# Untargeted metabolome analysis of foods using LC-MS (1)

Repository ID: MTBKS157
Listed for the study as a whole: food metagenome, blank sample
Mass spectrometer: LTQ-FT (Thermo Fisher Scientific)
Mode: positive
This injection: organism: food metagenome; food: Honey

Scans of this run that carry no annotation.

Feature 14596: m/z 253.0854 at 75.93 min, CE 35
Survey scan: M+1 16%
peak_list = [(150.978, 100), (235.235, 86), (253.087, 56), (217.191, 13), (198.902, 13), (147.172, 13), (193.207, 9), (151.933, 9), (169.097, 9), (176.925, 8), (238.023, 7), (127.109, 7), (157.065, 6), (170.930, 6)]

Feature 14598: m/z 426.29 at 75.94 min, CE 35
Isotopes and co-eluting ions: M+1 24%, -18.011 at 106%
peak_list = [(408.200, 100), (349.019, 33), (409.327, 30), (323.260, 29), (394.905, 25), (281.333, 24), (379.692, 17), (377.021, 9)]

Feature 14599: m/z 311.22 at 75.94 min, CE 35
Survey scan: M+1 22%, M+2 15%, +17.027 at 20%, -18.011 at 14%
peak_list = [(293.210, 100), (275.238, 14), (253.181, 7), (247.117, 3), (257.226, 3), (265.231, 2), (237.070, 2), (193.129, 2), (195.056, 2), (143.082, 2), (226.037, 2), (211.050, 2), (177.131, 2), (157.083, 2)]

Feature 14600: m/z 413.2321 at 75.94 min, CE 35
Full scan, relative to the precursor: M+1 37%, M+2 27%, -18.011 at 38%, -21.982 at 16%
peak_list = [(395.283, 100), (297.079, 12), (257.122, 10), (271.287, 9), (323.151, 8), (255.282, 8), (237.131, 7), (367.316, 7), (386.856, 6), (393.690, 6), (168.042, 5), (265.195, 5), (212.975, 5), (312.981, 5)]

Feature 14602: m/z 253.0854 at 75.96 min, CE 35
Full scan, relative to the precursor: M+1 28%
peak_list = [(151.050, 100), (235.115, 74), (217.244, 33), (184.998, 20), (188.952, 18), (197.241, 13), (238.198, 10), (155.190, 8), (167.075, 7), (232.788, 7), (239.077, 7), (223.032, 6), (108.947, 5), (150.046, 5)]

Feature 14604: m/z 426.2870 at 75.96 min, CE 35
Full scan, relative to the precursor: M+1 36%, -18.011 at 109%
peak_list = [(408.191, 100), (409.227, 19), (334.408, 18), (212.815, 17), (316.383, 14), (187.058, 12), (311.292, 10), (207.950, 9), (269.127, 8), (302.978, 8), (369.300, 8), (245.171, 6), (179.172, 5), (397.182, 5)]

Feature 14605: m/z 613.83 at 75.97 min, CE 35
peak_list = [(515.105, 100), (541.952, 53), (578.444, 51), (596.520, 42), (361.272, 41), (497.456, 32), (597.346, 27), (451.440, 24), (411.172, 23), (412.989, 22), (367.058, 20), (259.116, 19), (570.599, 13), (554.785, 13)]

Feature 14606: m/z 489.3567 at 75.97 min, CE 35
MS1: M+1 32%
peak_list = [(471.317, 100), (481.100, 93), (452.021, 57), (425.130, 46), (443.080, 44), (453.173, 43), (403.002, 36), (327.265, 35), (435.200, 33), (149.055, 33), (392.451, 32), (219.181, 25), (293.236, 18), (472.211, 15)]

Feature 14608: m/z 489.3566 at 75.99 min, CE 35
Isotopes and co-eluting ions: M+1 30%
peak_list = [(401.324, 100), (447.728, 97), (327.294, 69), (295.144, 60)]

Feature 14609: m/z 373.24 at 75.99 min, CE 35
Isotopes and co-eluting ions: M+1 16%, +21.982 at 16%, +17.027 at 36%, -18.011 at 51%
peak_list = [(355.252, 100), (283.219, 32), (337.226, 31), (356.348, 24), (319.106, 13), (228.895, 13), (281.057, 13), (321.298, 11), (332.869, 11), (235.996, 10), (260.964, 9), (210.940, 9), (243.126, 9), (309.714, 8)]

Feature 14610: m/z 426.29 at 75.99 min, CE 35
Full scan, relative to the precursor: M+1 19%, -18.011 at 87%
peak_list = [(407.739, 100), (382.112, 44), (315.333, 35), (341.241, 32), (140.979, 31), (384.847, 27), (368.161, 26), (398.867, 22), (354.352, 18), (202.236, 17), (360.435, 15), (373.097, 14), (417.167, 13), (150.106, 13)]

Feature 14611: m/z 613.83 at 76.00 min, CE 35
peak_list = [(443.376, 100), (595.469, 76), (389.219, 58), (550.537, 57), (379.266, 29), (597.379, 24), (565.151, 23), (337.079, 19), (184.130, 15), (483.198, 14), (578.588, 14)]

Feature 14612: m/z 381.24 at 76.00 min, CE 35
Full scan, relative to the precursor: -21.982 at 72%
peak_list = [(363.389, 100), (291.030, 19), (297.236, 13), (325.089, 12), (336.249, 10), (346.770, 7), (310.935, 7), (235.144, 7), (353.358, 6), (344.719, 6), (281.158, 5), (187.013, 5), (136.054, 5), (339.771, 5)]

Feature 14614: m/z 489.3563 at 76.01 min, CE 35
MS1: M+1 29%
peak_list = [(471.254, 100), (472.686, 72), (340.055, 71), (191.130, 59), (440.893, 49), (336.273, 44), (345.103, 36), (382.239, 26), (204.988, 26), (471.872, 22), (245.275, 18), (329.059, 17), (389.049, 11), (203.213, 9)]

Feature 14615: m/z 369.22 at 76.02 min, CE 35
peak_list = [(351.308, 100), (309.185, 58), (193.155, 32), (352.199, 28), (323.382, 19), (273.017, 17), (239.148, 16), (150.950, 16), (225.254, 14), (327.186, 14), (236.246, 13), (206.824, 13), (199.059, 10), (221.111, 10)]

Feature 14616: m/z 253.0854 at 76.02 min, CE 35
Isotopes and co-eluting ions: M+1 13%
peak_list = [(150.926, 100), (236.108, 49), (235.040, 31), (238.161, 16), (152.087, 16), (135.075, 15), (211.977, 14), (133.155, 13), (197.173, 13), (148.175, 11), (245.204, 10), (239.023, 10), (176.075, 8), (212.856, 7)]

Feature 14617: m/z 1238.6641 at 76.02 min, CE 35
peak_list = [(1960.335, 100), (1987.976, 17), (1974.896, 13), (1965.423, 12), (1917.661, 12), (1998.923, 11), (1996.200, 4), (1998.314, 3), (1966.946, 3), (1992.268, 2), (1988.990, 2), (1971.104, 2), (1994.113, 2), (1944.654, 2)]

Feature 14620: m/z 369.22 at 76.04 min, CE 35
peak_list = [(351.253, 100), (281.309, 64), (253.207, 29), (221.253, 23), (309.213, 21), (207.117, 19), (327.286, 16), (291.154, 15), (267.057, 13), (237.091, 13), (241.103, 13), (295.287, 12), (150.037, 12), (151.024, 12)]

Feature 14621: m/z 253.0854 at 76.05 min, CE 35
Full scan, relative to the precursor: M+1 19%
peak_list = [(236.067, 100), (151.058, 79), (151.963, 45), (242.013, 27), (236.943, 25), (176.227, 22), (235.188, 22), (224.143, 22), (178.011, 22), (244.978, 22), (226.228, 16), (217.239, 15), (197.041, 14), (180.092, 14)]

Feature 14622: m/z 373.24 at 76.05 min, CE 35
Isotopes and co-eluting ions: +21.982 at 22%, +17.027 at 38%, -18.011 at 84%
peak_list = [(355.113, 100), (337.353, 17), (257.279, 16), (131.060, 16), (215.176, 13), (281.285, 12), (160.962, 12), (284.002, 12), (132.997, 9), (172.925, 8), (359.182, 8), (298.995, 7), (327.331, 7), (211.217, 7)]

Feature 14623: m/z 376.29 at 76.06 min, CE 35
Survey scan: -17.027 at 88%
peak_list = [(358.969, 100), (341.183, 79), (358.254, 23), (299.305, 22), (230.758, 16), (249.233, 15), (312.905, 14), (327.203, 14), (334.955, 11), (339.082, 11), (161.992, 11), (291.083, 11), (366.764, 9), (273.177, 9)]

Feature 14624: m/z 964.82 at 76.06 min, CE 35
peak_list = [(687.520, 100), (321.133, 88), (803.108, 61), (552.543, 58), (749.382, 55), (661.385, 29)]

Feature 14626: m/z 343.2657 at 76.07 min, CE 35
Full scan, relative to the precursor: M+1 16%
peak_list = [(325.251, 100), (253.170, 6), (269.203, 5), (301.051, 4), (307.380, 3), (216.917, 2), (247.158, 2), (259.109, 2), (151.077, 2), (286.893, 1), (169.162, 1), (195.077, 1)]

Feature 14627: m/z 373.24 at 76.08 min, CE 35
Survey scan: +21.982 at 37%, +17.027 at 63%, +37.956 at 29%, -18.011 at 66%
peak_list = [(355.309, 100), (283.044, 25), (281.322, 18), (265.261, 15), (279.255, 13), (211.036, 12), (297.070, 10), (238.966, 9), (292.983, 8), (147.138, 8), (345.389, 6), (183.171, 6), (356.428, 6), (168.998, 5)]

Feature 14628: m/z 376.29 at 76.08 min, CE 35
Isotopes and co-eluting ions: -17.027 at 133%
peak_list = [(341.068, 100), (137.014, 51), (301.174, 41), (326.175, 38), (298.990, 36), (187.160, 35), (239.219, 32), (311.374, 28), (152.921, 23), (310.713, 18)]

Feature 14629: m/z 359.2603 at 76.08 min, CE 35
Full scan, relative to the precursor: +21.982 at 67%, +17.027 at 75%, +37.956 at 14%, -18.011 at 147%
peak_list = [(324.933, 100), (342.305, 45), (275.248, 42), (165.024, 38), (235.105, 33), (289.060, 30), (343.221, 25), (311.072, 20), (161.209, 13), (150.881, 13), (310.299, 12), (290.003, 12), (153.112, 11), (332.111, 10)]

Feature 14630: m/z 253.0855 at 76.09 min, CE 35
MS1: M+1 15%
peak_list = [(195.085, 100), (150.897, 93), (151.856, 83), (236.081, 81), (135.061, 60), (136.967, 44), (175.835, 32)]

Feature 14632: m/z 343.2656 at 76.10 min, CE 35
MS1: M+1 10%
peak_list = [(325.268, 100), (272.111, 1), (193.224, 1)]

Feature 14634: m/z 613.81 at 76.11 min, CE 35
peak_list = [(443.292, 100), (537.238, 71), (294.017, 70), (467.276, 57), (433.257, 47), (492.352, 45), (429.786, 32), (442.213, 30), (532.076, 27), (309.035, 17), (541.992, 16)]

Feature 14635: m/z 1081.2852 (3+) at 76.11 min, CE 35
peak_list = [(1999.752, 100), (1870.319, 88), (1995.819, 80), (1973.184, 51), (1977.137, 47), (1990.293, 42), (1907.383, 40), (1865.861, 28), (1944.940, 28), (1977.993, 27), (1981.800, 26), (1674.201, 26), (1945.626, 24), (1984.920, 19)]

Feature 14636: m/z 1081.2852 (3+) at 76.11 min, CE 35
peak_list = [(1992.505, 100), (1982.516, 62), (1892.617, 60), (1997.810, 50), (1975.557, 41), (1988.041, 30), (1972.317, 21), (1985.432, 18), (1999.115, 16), (1880.159, 13), (1996.506, 13), (1986.936, 12), (1845.547, 10), (1979.696, 10)]

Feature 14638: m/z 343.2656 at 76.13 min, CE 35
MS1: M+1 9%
peak_list = [(325.301, 100), (247.289, 11), (211.995, 5), (211.049, 2), (301.372, 2), (288.785, 2), (271.237, 2), (307.267, 1)]

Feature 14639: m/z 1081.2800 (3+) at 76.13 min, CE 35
peak_list = [(1990.234, 100), (1955.081, 97), (1975.117, 90), (1991.967, 89), (1910.528, 87), (1944.528, 73), (1952.247, 63), (1940.375, 50), (1949.729, 34), (1962.507, 34), (1992.817, 32), (1981.807, 30), (1885.406, 28), (1935.996, 25)]

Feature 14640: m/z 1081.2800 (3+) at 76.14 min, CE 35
peak_list = [(1992.198, 100), (1964.095, 92), (1970.006, 65), (1934.060, 62), (1948.142, 58), (1983.401, 47), (1757.826, 33), (1995.309, 33), (1877.993, 26), (1988.503, 24), (1962.787, 22), (1968.082, 20), (1870.956, 18), (1959.861, 17)]

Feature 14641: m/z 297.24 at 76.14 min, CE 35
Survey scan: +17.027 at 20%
peak_list = [(279.145, 100), (261.297, 14), (122.929, 12), (243.066, 12), (159.160, 11), (239.106, 11), (211.092, 11), (269.270, 8), (287.776, 7), (113.077, 6), (213.234, 5), (221.157, 5), (280.234, 4), (195.130, 4)]

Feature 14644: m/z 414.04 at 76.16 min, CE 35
peak_list = [(324.094, 100), (395.188, 48), (396.276, 25), (192.065, 20), (294.062, 14), (283.227, 14), (325.123, 14), (384.155, 13), (296.940, 12), (272.009, 9), (301.178, 8), (311.387, 7), (270.953, 4), (299.095, 3)]

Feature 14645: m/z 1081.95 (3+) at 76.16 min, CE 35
peak_list = [(1970.423, 100), (1879.736, 92), (1968.437, 79), (1922.973, 77), (1895.687, 67), (1948.738, 53), (1958.843, 42), (1944.673, 37), (1961.507, 36), (1964.992, 35), (1962.376, 24), (1999.258, 22), (1921.370, 22), (1882.597, 20)]

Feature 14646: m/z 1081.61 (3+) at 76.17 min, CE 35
peak_list = [(1974.728, 100), (1989.227, 57), (1998.383, 43), (1942.609, 21), (1991.198, 21), (1939.303, 17), (1940.275, 15), (1997.162, 15), (1957.251, 14), (1983.971, 13), (1860.095, 12), (1906.850, 12), (1945.374, 10), (1920.733, 9)]

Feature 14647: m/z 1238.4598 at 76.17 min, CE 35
peak_list = [(1954.430, 100), (1948.746, 75), (1992.567, 57), (1979.900, 55), (1955.813, 52), (1995.594, 39), (1898.354, 36), (1971.860, 20), (1975.489, 17), (1994.194, 17), (1936.827, 15), (1922.955, 14), (1961.867, 12), (1974.653, 10)]

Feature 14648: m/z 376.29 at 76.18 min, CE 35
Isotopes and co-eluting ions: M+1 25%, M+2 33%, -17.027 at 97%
peak_list = [(284.954, 100), (341.287, 93), (327.151, 83), (344.652, 50), (193.141, 41), (357.951, 22), (340.163, 19), (272.209, 17), (348.303, 17), (352.800, 16), (295.004, 14), (305.236, 13), (318.326, 11)]

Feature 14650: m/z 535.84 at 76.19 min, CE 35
peak_list = [(351.149, 100), (526.174, 82), (421.160, 42), (324.337, 25), (445.009, 22), (423.833, 15), (480.961, 14), (425.321, 14), (517.546, 12), (440.235, 11), (335.363, 8)]

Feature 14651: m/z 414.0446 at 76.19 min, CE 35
peak_list = [(324.097, 100), (395.367, 44), (354.066, 35), (270.192, 30), (351.239, 25), (301.355, 24), (214.267, 22), (396.974, 16), (271.139, 15), (396.262, 13), (319.130, 10), (323.391, 9), (257.236, 9), (378.283, 9)]

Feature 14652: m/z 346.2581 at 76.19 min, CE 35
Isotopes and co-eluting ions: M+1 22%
peak_list = [(328.197, 100), (293.270, 99), (169.101, 29), (185.168, 29), (223.278, 23), (275.287, 22), (209.055, 20), (211.040, 19), (311.208, 19), (234.913, 15), (279.080, 14), (161.178, 14), (329.193, 12), (227.230, 11)]

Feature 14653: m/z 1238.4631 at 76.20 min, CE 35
peak_list = [(1972.183, 100), (1999.790, 52), (1927.354, 37), (1996.972, 25), (1881.769, 25), (1958.810, 23), (1995.660, 22), (1932.481, 19), (1984.859, 18), (1970.617, 18), (1986.591, 14), (1992.283, 13), (1992.934, 12), (1959.549, 11)]

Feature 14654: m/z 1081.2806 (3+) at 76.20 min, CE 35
peak_list = [(1946.947, 100), (1982.312, 55), (1998.201, 54), (1909.100, 34), (1968.094, 31), (1904.383, 28), (1940.913, 27), (1994.826, 24), (1997.416, 23), (1944.914, 18), (1937.568, 17), (1907.003, 16), (1936.937, 14), (1740.550, 13)]

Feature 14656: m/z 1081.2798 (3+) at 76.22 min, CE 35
peak_list = [(1992.748, 100), (1989.667, 28), (1993.395, 22), (1995.395, 17), (1891.066, 14), (1984.001, 14), (1958.353, 13), (1977.385, 12), (1861.059, 12), (1822.201, 11), (1984.983, 8), (1978.872, 7), (1884.049, 7), (1934.814, 7)]

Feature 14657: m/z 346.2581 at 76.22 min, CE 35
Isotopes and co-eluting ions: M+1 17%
peak_list = [(293.275, 100), (328.313, 78), (296.909, 54), (310.382, 39), (329.263, 30), (162.862, 25), (235.106, 22), (275.340, 18), (149.056, 16), (178.957, 16), (263.180, 15), (261.318, 15), (256.139, 15), (241.170, 14)]

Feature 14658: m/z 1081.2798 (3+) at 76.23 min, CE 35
peak_list = [(1998.325, 100), (1984.392, 95), (1966.467, 64), (1815.513, 52), (1961.120, 49), (1988.756, 48), (1936.344, 39), (1982.678, 35), (1822.022, 27), (1910.079, 26), (1962.010, 24), (1973.174, 22), (1945.664, 19), (1995.352, 18)]

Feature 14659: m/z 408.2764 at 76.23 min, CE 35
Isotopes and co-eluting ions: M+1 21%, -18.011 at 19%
peak_list = [(390.305, 100), (367.016, 64), (337.119, 48), (373.118, 43), (246.128, 39), (391.209, 33), (371.993, 30), (348.209, 27), (354.923, 12), (295.215, 8), (222.995, 8), (374.199, 8), (399.793, 8), (347.262, 8)]

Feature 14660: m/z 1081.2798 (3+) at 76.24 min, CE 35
peak_list = [(1970.663, 100), (1915.872, 73), (1786.410, 64), (1938.990, 49), (1926.483, 47), (1995.022, 40), (1851.834, 39), (1923.175, 38), (1947.637, 34), (1981.781, 31), (1965.146, 25), (1996.201, 23), (1989.832, 21), (1999.105, 20)]

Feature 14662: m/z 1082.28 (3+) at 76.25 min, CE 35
peak_list = [(1942.189, 100), (1992.359, 83), (1991.563, 72), (1975.555, 59), (1965.454, 40), (1987.120, 27), (1937.035, 27), (1980.377, 25), (1959.851, 22), (1964.226, 19), (1945.855, 19), (1910.207, 16), (1949.930, 16), (1978.203, 15)]

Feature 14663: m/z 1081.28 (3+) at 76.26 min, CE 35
peak_list = [(1981.870, 100), (1954.421, 69), (1970.542, 35), (1935.596, 31), (1928.178, 16), (1979.986, 16), (1998.952, 13), (1953.130, 13), (1949.176, 12), (1924.728, 11), (1942.041, 9), (1961.752, 9), (1895.893, 7), (1927.437, 6)]

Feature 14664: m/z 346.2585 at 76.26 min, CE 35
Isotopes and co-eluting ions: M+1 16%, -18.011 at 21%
peak_list = [(328.389, 100), (241.174, 41), (329.149, 36), (253.173, 24), (275.193, 23), (223.006, 20), (293.366, 19), (212.997, 18), (257.313, 12), (317.826, 12), (185.051, 12), (297.112, 12), (305.043, 10), (155.004, 8)]

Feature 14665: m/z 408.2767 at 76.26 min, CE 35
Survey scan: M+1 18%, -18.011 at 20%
peak_list = [(390.311, 100), (265.037, 67), (391.322, 53), (377.130, 47), (267.253, 45), (341.317, 40), (347.976, 37), (165.119, 31), (323.228, 30), (351.856, 28), (145.016, 20), (225.202, 18), (314.183, 18), (363.952, 16)]

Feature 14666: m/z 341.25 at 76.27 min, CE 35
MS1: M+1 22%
peak_list = [(323.353, 100), (263.964, 6), (247.219, 6), (135.016, 4), (251.078, 3), (148.906, 3), (183.212, 3), (157.154, 2), (173.142, 2), (285.321, 2), (169.201, 2)]

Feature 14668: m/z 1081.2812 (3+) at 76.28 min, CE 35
peak_list = [(1924.266, 100), (1998.579, 35), (1982.523, 24), (1991.155, 20), (1941.562, 14), (1958.530, 14), (1971.620, 12), (1994.192, 11), (1980.725, 8), (1957.490, 7), (1976.204, 7), (1954.350, 7), (1925.948, 6), (1989.446, 4)]

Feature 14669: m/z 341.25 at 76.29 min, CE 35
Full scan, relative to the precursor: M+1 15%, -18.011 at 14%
peak_list = [(323.280, 100), (295.185, 4), (299.149, 3), (149.089, 2), (247.255, 2), (211.010, 2), (121.016, 2), (217.028, 2), (245.294, 1), (205.149, 1), (259.220, 1), (225.146, 1), (231.185, 1), (173.075, 1)]

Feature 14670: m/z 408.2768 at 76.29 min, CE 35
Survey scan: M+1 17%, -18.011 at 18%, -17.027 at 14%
peak_list = [(390.442, 100), (372.839, 46), (163.154, 42), (341.244, 31), (400.219, 29), (282.870, 26), (160.945, 24), (182.910, 22), (391.461, 21), (303.317, 16), (355.364, 16), (286.980, 15), (230.246, 15), (191.017, 13)]

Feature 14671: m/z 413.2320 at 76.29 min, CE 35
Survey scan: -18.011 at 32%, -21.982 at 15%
peak_list = [(395.285, 100), (291.120, 14), (257.283, 13), (313.291, 11), (226.092, 10), (271.239, 10), (269.314, 9), (325.280, 9), (242.996, 9), (367.338, 9), (319.011, 9), (297.061, 9), (298.180, 8), (241.072, 7)]

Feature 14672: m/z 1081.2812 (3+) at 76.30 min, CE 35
peak_list = [(1985.159, 100), (1925.534, 95), (1983.241, 75), (1980.916, 60), (1999.895, 56), (1908.170, 51), (1984.444, 47), (1976.689, 44), (1960.969, 44), (1969.947, 37), (1923.357, 35), (1951.026, 34), (1968.108, 31), (1992.127, 28)]

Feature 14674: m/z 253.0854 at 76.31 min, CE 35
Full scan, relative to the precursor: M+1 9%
peak_list = [(151.044, 100), (235.232, 81), (238.091, 41), (216.907, 18), (207.173, 18), (224.969, 12), (167.192, 10), (185.088, 6), (177.043, 6), (188.941, 5), (237.065, 5), (141.020, 4), (223.978, 4), (159.175, 4)]

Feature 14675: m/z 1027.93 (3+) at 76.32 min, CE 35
peak_list = [(1930.162, 100), (1987.910, 97), (1991.043, 64), (1994.349, 34), (1832.146, 26), (1989.445, 18), (1964.663, 17), (1919.850, 16), (1895.484, 13), (1990.198, 12), (1950.167, 12), (1992.778, 12), (1876.876, 11), (1936.714, 11)]

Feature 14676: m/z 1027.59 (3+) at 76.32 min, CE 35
peak_list = [(1978.683, 100), (1992.465, 73), (1961.553, 31), (1991.141, 25), (1994.554, 17), (1999.201, 17), (1959.268, 17), (1883.641, 16), (1810.663, 13), (1766.009, 13), (1951.692, 11), (1989.599, 11), (1967.425, 7), (1928.191, 7)]

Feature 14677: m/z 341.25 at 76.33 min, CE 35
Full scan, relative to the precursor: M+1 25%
peak_list = [(323.252, 100), (295.316, 5), (187.061, 4), (299.343, 4), (287.341, 3), (247.276, 3), (257.085, 3), (189.177, 3), (147.064, 2), (175.139, 2), (211.236, 2), (305.300, 2), (197.195, 1), (135.177, 1)]

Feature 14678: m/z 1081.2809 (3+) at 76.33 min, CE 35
peak_list = [(1948.009, 100), (1905.474, 73), (1919.312, 70), (1967.073, 68), (1995.242, 67), (1891.083, 64), (1970.999, 49), (1827.901, 37), (1946.312, 36), (1973.147, 35), (1812.145, 33), (1975.458, 33), (1943.918, 29), (1923.971, 29)]

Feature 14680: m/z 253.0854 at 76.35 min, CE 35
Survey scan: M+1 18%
peak_list = [(151.045, 100), (234.950, 32), (238.209, 27), (225.037, 17), (217.123, 15), (232.139, 14), (155.151, 10), (129.012, 9), (185.090, 8), (167.191, 8), (199.059, 7), (177.932, 6), (106.976, 5), (147.077, 5)]

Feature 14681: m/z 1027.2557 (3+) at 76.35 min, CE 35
peak_list = [(1971.380, 100), (1905.720, 70), (1986.086, 45), (1974.627, 43), (1996.899, 22), (997.750, 19), (1977.096, 16), (1968.324, 13), (1978.696, 13), (1982.295, 12), (1941.381, 12), (1919.809, 12), (1961.755, 11), (1983.198, 11)]

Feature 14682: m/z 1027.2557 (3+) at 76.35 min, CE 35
peak_list = [(1975.667, 100), (1999.712, 75), (1967.498, 69), (1997.034, 56), (1860.995, 48), (1995.163, 39), (1976.278, 33), (1989.585, 30), (1962.359, 28), (1981.176, 26), (1977.307, 24), (1971.971, 22), (1911.757, 22), (1908.518, 22)]

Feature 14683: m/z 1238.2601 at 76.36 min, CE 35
peak_list = [(1984.453, 100), (1999.859, 95), (1939.178, 65), (1943.918, 46), (1947.830, 30), (1995.808, 29), (1968.427, 18), (1956.923, 18), (1977.140, 18), (1805.051, 16), (1994.687, 16), (1920.441, 14), (1882.516, 10), (1972.691, 8)]

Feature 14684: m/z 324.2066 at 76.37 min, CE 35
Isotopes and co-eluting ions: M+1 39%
peak_list = [(268.162, 100), (212.173, 2)]

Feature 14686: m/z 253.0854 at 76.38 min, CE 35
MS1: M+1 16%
peak_list = [(151.015, 100), (235.154, 56), (225.200, 22), (217.043, 14), (238.205, 13), (128.998, 9), (171.178, 8), (178.942, 7), (239.150, 6), (180.946, 5), (151.941, 5), (207.053, 5), (197.152, 4), (169.958, 4)]

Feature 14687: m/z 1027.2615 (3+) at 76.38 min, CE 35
peak_list = [(1968.194, 100), (1961.878, 24), (1920.453, 19), (1985.859, 18), (1975.953, 17), (1953.833, 15), (1960.988, 14), (1977.679, 13), (1794.906, 11), (1970.329, 10), (1899.271, 10), (1994.818, 9), (1896.220, 8), (1975.335, 8)]

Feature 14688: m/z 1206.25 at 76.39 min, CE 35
peak_list = [(1187.841, 100), (1082.054, 100)]

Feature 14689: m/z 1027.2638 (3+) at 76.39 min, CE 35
peak_list = [(1966.643, 100), (1991.340, 99), (997.588, 84), (1894.674, 75), (1960.235, 66), (1997.486, 64), (1422.525, 60), (1782.636, 52), (1885.164, 48), (1799.728, 44), (1973.990, 44), (1998.306, 35), (1988.672, 33), (1993.235, 29)]

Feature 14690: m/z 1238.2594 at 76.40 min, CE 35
peak_list = [(1220.424, 100), (1166.532, 60), (1191.128, 48), (1180.550, 36)]

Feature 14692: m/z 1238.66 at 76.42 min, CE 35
peak_list = [(1998.096, 100), (1995.715, 55), (1968.274, 33), (1917.992, 23), (1928.008, 23), (1971.800, 18), (1919.670, 13), (1912.622, 12), (1941.147, 11), (1932.066, 8), (1983.470, 6), (1957.467, 6), (1876.854, 6), (1875.358, 5)]

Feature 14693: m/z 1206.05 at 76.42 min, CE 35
peak_list = [(1795.933, 100), (1854.566, 47), (1967.124, 47), (1986.555, 42), (1949.245, 36), (1772.675, 34), (1933.080, 31), (1885.593, 29), (1965.534, 26), (1985.202, 25), (1921.096, 25), (1994.987, 22), (1904.878, 22), (1969.976, 21)]

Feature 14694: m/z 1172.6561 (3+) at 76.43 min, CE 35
peak_list = [(1982.981, 100), (1993.763, 75), (1969.458, 50), (1946.242, 40), (1970.102, 38), (1989.786, 34), (1804.810, 33), (1940.861, 32), (1992.557, 25), (1943.755, 23), (1998.703, 22), (1988.079, 21), (1948.879, 21), (1974.973, 19)]

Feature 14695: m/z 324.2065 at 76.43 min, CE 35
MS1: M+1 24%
peak_list = [(268.205, 100), (222.008, 2), (212.233, 2), (306.046, 2), (280.306, 1)]

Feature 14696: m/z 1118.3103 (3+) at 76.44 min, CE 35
peak_list = [(1929.380, 100), (1981.059, 79), (1982.421, 58), (1894.358, 22), (1943.864, 21), (1956.676, 21), (1996.922, 17), (1986.842, 16), (1920.145, 15), (1935.763, 14), (1992.369, 14), (1936.452, 8), (1955.316, 7), (1863.484, 6)]

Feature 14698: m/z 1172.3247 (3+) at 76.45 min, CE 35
peak_list = [(1985.912, 100), (1981.202, 84), (1950.574, 60), (1972.666, 55), (1970.372, 37), (1990.681, 27), (1925.548, 26), (1960.942, 25), (1999.101, 24), (1988.181, 20), (1973.463, 18), (1989.335, 17), (1849.387, 16), (1880.073, 13)]

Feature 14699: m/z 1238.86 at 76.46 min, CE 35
peak_list = [(1988.763, 100), (1944.923, 31), (1884.285, 24), (1951.769, 21), (1915.825, 15), (1986.644, 14), (1866.708, 14), (1960.823, 14), (1965.263, 11), (1996.783, 9), (1991.839, 8), (1983.631, 7), (1930.588, 7), (1947.537, 7)]

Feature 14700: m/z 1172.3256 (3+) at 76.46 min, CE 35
peak_list = [(1878.997, 100), (1982.607, 39), (1948.899, 32), (1990.439, 26), (1890.507, 26), (1985.619, 24), (1871.482, 22), (1969.212, 20), (1989.703, 14), (1919.666, 12), (1966.494, 11), (1810.643, 10), (1923.409, 10), (1886.161, 10)]

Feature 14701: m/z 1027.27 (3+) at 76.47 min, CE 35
peak_list = [(1990.024, 100), (1992.224, 82), (1974.631, 61), (1973.120, 38), (1964.290, 37), (1908.855, 33), (1938.367, 32), (1928.965, 27), (1996.901, 25), (1786.909, 22), (1865.200, 19), (1849.079, 13), (1995.085, 11), (1843.107, 10)]

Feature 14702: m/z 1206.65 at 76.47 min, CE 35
peak_list = [(1188.303, 100), (1184.587, 23), (1076.305, 21), (1117.175, 17)]

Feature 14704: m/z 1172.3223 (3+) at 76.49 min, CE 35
peak_list = [(1948.069, 100), (1918.660, 57), (1898.991, 41), (1946.935, 39), (1992.620, 37), (1951.661, 36), (1999.063, 36), (1870.338, 35), (1941.995, 18), (1985.152, 16), (1960.139, 12), (1935.691, 11), (1995.348, 9), (1908.033, 9)]

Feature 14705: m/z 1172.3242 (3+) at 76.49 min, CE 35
peak_list = [(1992.938, 100), (1995.497, 76), (1981.176, 61), (1980.312, 61), (1961.973, 56), (1975.682, 39), (1937.637, 37), (1863.201, 37), (1838.162, 37), (1925.552, 26), (1989.322, 22), (1934.201, 22), (1973.634, 22), (1972.496, 20)]

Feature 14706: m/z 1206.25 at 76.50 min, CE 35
peak_list = [(1990.214, 100), (1986.837, 68), (1988.876, 65), (1973.644, 62), (1976.760, 56), (1997.280, 46), (1982.720, 45), (1984.760, 25), (1904.006, 25), (1972.031, 24), (1882.620, 22), (1986.134, 17), (1952.933, 16), (1905.248, 15)]

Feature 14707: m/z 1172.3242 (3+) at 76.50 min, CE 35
peak_list = [(1975.027, 100), (1926.032, 26), (1994.947, 25), (1940.429, 16), (1926.918, 12), (1971.962, 10), (1851.510, 7), (1992.094, 7), (1952.905, 6), (1993.581, 5), (1142.857, 4), (1949.175, 4), (1998.447, 4), (1899.624, 3)]

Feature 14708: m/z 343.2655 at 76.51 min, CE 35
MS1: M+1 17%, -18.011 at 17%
peak_list = [(325.259, 100), (307.271, 4), (294.255, 1)]

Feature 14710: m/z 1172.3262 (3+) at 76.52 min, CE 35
peak_list = [(1933.347, 100), (1947.921, 89), (1981.192, 82), (1985.776, 75), (1961.560, 62), (1973.593, 60), (1998.920, 55), (1963.839, 44), (1837.522, 43), (1938.563, 26), (1959.828, 26), (1855.635, 21), (1920.141, 18), (1899.730, 18)]
